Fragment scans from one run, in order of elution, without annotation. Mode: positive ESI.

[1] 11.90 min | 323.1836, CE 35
57.8899 30
67.0541 54
93.0699 31
95.0490 47
95.0852 67
97.0647 67
109.0646 71
111.0438 56
111.0801 37
113.0596 94
119.0855 49
123.0416 58
123.0802 90
125.0956 29
137.0958 33
148.1063 32
149.0958 34
161.1977 32
177.0884 35
189.9988 30
209.0788 41
224.1512 37
235.1306 35
251.1266 36
265.1040 37
268.3109 30
305.1719 38
323.1817 100

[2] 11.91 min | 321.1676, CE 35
81.0695 17
84.0669 19
95.0854 30
97.0647 38
107.0854 18
109.0645 25
111.0799 28
113.0597 26
121.1010 28
133.0645 18
135.0803 19
150.9427 17
151.9366 17
157.1868 18
159.0161 16
294.8252 17
321.1676 100

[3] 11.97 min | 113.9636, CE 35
40.9871 3
41.0384 2
42.0337 11
43.0177 3
58.9976 4
62.0236 12
71.0289 100
73.0466 6
77.0082 2
80.0341 19
82.0135 8
91.0571 6
100.0241 6

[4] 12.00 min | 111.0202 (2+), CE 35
42.0337 12
43.0177 100
43.0541 2
55.0177 10
55.0541 49
57.0333 2
65.0384 2
67.0540 4
67.5098 2
69.0333 6
69.0697 7
77.0385 4
79.0540 7
79.4977 2
81.0696 8
83.0489 7
83.0602 3
83.0853 8
87.0040 2
87.5053 2
88.0040 21
88.5029 19
91.0540 13
93.0697 26
95.0489 14
97.0093 8
105.0447 4
113.9634 11
114.9635 3
114.9674 2
115.9638 15
116.9616 6
133.9741 4

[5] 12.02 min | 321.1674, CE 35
53.9062 13
71.0490 20
93.0365 18
95.0853 22
97.0646 49
107.0849 15
109.0646 23
111.0440 24
121.1014 19
123.0475 15
123.0804 28
123.1161 16
137.0962 18
177.0887 23
177.1686 13
192.7862 16
246.2756 15
274.3396 17
278.0295 14
283.1866 18
321.1669 100

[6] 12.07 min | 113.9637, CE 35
40.9871 3
42.0337 10
43.0177 4
58.9976 4
62.0236 9
71.0289 100
73.0466 6
79.0540 2
80.0342 17
82.0135 8
91.0571 4
100.0241 5

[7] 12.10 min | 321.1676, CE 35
66.9681 15
71.0529 13
95.0855 20
97.0647 36
107.0856 13
109.0646 24
109.1012 15
111.0802 17
113.0593 16
121.1013 23
123.0802 38
125.0955 16
127.0751 16
137.0595 22
177.0902 17
200.0970 13
222.8982 14
229.9356 15
321.1672 100

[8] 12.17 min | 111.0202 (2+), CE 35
42.0337 10
43.0177 100
55.0177 11
55.0541 56
57.0333 3
67.0540 5
69.0333 4
69.0696 5
71.0490 2
77.0384 3
79.0540 7
79.4977 3
81.0697 8
83.0489 7
83.0853 9
87.0039 3
87.5057 3
88.0040 13
88.5029 18
91.0540 13
93.0696 27
95.0489 11
97.0093 5
105.0446 2
113.9635 7
115.9638 10
116.9617 8
116.9717 3
133.9743 5
149.6024 2
149.6093 2
149.6155 3
149.6219 2

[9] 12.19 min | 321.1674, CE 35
72.9053 13
89.8773 13
95.0853 21
96.1269 14
97.0646 30
99.0440 21
109.0646 32
109.1009 16
111.0439 21
113.0596 17
114.0628 16
119.0848 17
121.1012 14
123.0801 27
125.0960 19
137.0957 15
199.7903 15
233.1516 28
277.7048 14
321.1670 100

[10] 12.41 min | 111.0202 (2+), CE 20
42.0337 29
43.0177 100
50.7228 3
55.0177 9
55.0540 34
67.0541 8
69.0332 8
69.0696 24
77.9985 3
79.0177 4
79.0540 6
79.4977 4
81.0697 8
83.0489 15
83.0852 22
87.0038 15
88.0040 53
88.5030 55
91.0540 13
93.0696 61
95.0488 4
97.0092 16
97.5080 5
99.0137 4
99.5119 10
100.0110 9
113.9634 14
114.9635 3
115.9637 13
116.9617 11
133.9744 8
149.6035 6
149.6156 10
149.6274 4
178.2853 5

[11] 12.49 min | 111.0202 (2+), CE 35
42.0337 11
43.0177 100
43.0541 2
55.0177 9
55.0540 53
57.0334 3
67.0541 3
69.0332 5
69.0696 5
77.0383 4
79.0540 7
81.0696 8
83.0489 5
83.0852 9
87.0038 5
88.0039 10
88.5030 10
91.0539 12
93.0696 24
95.0488 15
97.0094 4
99.5119 2
105.0444 4
113.9634 6
115.9637 9
116.9617 6
133.9744 3

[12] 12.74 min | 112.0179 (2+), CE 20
42.0337 16
43.0178 7
44.0733 3
45.7984 3
50.7230 3
50.7264 3
59.0578 3
71.0490 7
79.4976 13
84.0807 3
88.5029 100
89.0017 15
89.0044 4
91.0055 3
94.0730 5
97.5080 4
98.0070 6
100.0108 17
100.1663 3
115.2517 3
116.9616 21
117.9591 4
132.3264 3
134.9724 3
135.9700 3
149.5993 6
149.6116 10
149.6181 3
149.6238 7
167.9095 3
178.2900 5
195.5953 3
212.6265 3

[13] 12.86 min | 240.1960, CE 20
55.0541 4
67.0540 17
69.0696 4
75.0259 6
79.0540 4
81.0696 56
83.0853 11
85.0645 2
91.0540 2
93.0364 8
93.0696 7
95.0853 100
97.0645 3
97.1009 7
99.0803 2
105.0697 3
107.0853 11
109.0645 2
109.1009 26
111.0802 3
119.0853 4
121.1009 31
123.0801 5
123.1165 4
125.0958 2
131.0853 6
135.1166 10
145.1010 4
149.1323 3
159.1165 2
163.1478 4
177.1636 9
187.1479 12
205.1584 3
223.1690 11
240.1959 4

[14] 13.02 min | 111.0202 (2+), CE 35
42.0337 9
43.0177 100
55.0176 9
55.0540 45
57.0333 3
67.0540 4
69.0332 5
69.0697 5
77.0383 4
78.5002 2
79.0540 5
79.4975 2
81.0696 8
83.0489 6
83.0852 10
87.0039 5
87.5052 5
88.0041 7
88.5029 13
91.0539 13
93.0696 24
95.0488 13
97.0092 5
113.9634 7
115.9638 10
116.9616 8
149.6003 3
149.6066 2
149.6194 4
178.2874 3

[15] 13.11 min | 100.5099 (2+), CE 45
42.0337 9
43.0177 100
58.0286 3
59.0602 2
60.0442 89

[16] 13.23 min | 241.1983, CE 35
43.0177 5
55.0541 3
67.0540 2
75.0259 100
81.0697 3
93.0364 90
95.0853 4
97.0647 2
109.1009 2
115.0571 9
116.0524 7
121.1008 4
123.0801 3

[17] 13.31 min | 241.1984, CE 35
43.0177 3
57.0697 4
67.0540 2
75.0258 100
81.0696 3
93.0364 91
95.0852 4
115.0571 10
116.0523 6
123.0801 3

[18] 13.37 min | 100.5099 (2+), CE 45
42.0337 9
43.0177 100
58.0286 3
59.0602 2
60.0442 86

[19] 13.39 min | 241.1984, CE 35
43.0177 3
57.0697 2
69.0697 2
75.0258 100
81.0696 2
93.0364 84
95.0853 3
115.0570 8
116.0523 6
119.0519 2
121.1008 2
123.0802 2

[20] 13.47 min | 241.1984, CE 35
43.0177 3
75.0259 100
81.0696 2
93.0364 84
95.0853 3
115.0571 10
116.0524 6

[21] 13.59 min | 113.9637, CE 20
42.0337 4
43.0177 7
55.0541 2
62.0236 11
71.0289 100
73.0465 10
80.0341 18
82.0136 5
91.0571 8

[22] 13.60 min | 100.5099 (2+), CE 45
42.0337 8
43.0177 100
58.0286 3
59.0602 3
60.0442 86

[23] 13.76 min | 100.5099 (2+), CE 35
42.0337 4
43.0177 55
59.0489 2
59.0602 4
60.0442 100

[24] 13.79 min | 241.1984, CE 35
43.0177 2
75.0259 100
93.0364 84
95.0853 3
115.0571 12
116.0524 7
119.0520 2

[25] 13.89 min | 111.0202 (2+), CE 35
42.0337 9
43.0177 100
43.0541 2
55.0177 6
55.0540 47
57.0333 4
67.0541 2
69.0332 3
69.0696 7
72.9370 2
77.0384 5
79.0540 7
79.4975 2
81.0696 11
83.0489 6
83.0852 10
86.7239 2
87.0038 7
87.5055 4
88.0041 6
88.5029 15
91.0540 16
93.0697 32
95.0489 15
96.0569 3
97.0093 3
105.0443 3
113.9635 9
114.9637 2
115.9636 6
116.9617 8
133.9744 3
172.3759 2

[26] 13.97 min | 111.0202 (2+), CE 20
42.0337 22
42.6966 4
43.0177 100
45.5683 3
54.6780 4
55.0177 7
55.0541 40
55.1610 4
57.0333 4
67.0541 6
69.0332 7
69.0696 13
74.4215 4
77.9986 8
78.5006 4
81.0697 7
81.1424 3
83.0489 16
83.0854 16
85.7899 3
87.0038 11
87.5055 11
88.0040 19
88.5029 34
91.0541 9
93.0696 54
97.0092 5
97.0188 3
97.5084 3
100.0112 7
113.9635 14
114.9636 5
116.9618 7
131.9739 3
133.9741 5
136.4631 3

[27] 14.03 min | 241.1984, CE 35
75.0258 100
93.0364 73
95.0852 2
115.0571 11
116.0523 6
119.0520 3

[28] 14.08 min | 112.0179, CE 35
40.2508 24
42.0337 49
43.0177 87
88.5029 100
92.9082 23

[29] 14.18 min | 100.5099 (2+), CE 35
42.0337 4
43.0177 54
59.0602 5
60.0442 100

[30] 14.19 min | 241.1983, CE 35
43.0177 3
55.0540 3
67.0540 2
69.0696 3
75.0258 100
81.0696 3
88.0755 2
93.0364 98
95.0852 4
109.1009 2
115.0571 18
116.0523 17
119.0520 3
200.2005 2
213.1666 3

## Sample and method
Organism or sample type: Homo sapiens
Mass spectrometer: Thermo Orbitrap Fusion Lumos Tribrid
Treatment: rapamycin (mTOR inhibitor)
Method: reversed-phase positive mode
Material: CAR-T cells
Health: leukemia, short-term responder to CD19 CAR T therapy
Run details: outcome: Short term responders
Title: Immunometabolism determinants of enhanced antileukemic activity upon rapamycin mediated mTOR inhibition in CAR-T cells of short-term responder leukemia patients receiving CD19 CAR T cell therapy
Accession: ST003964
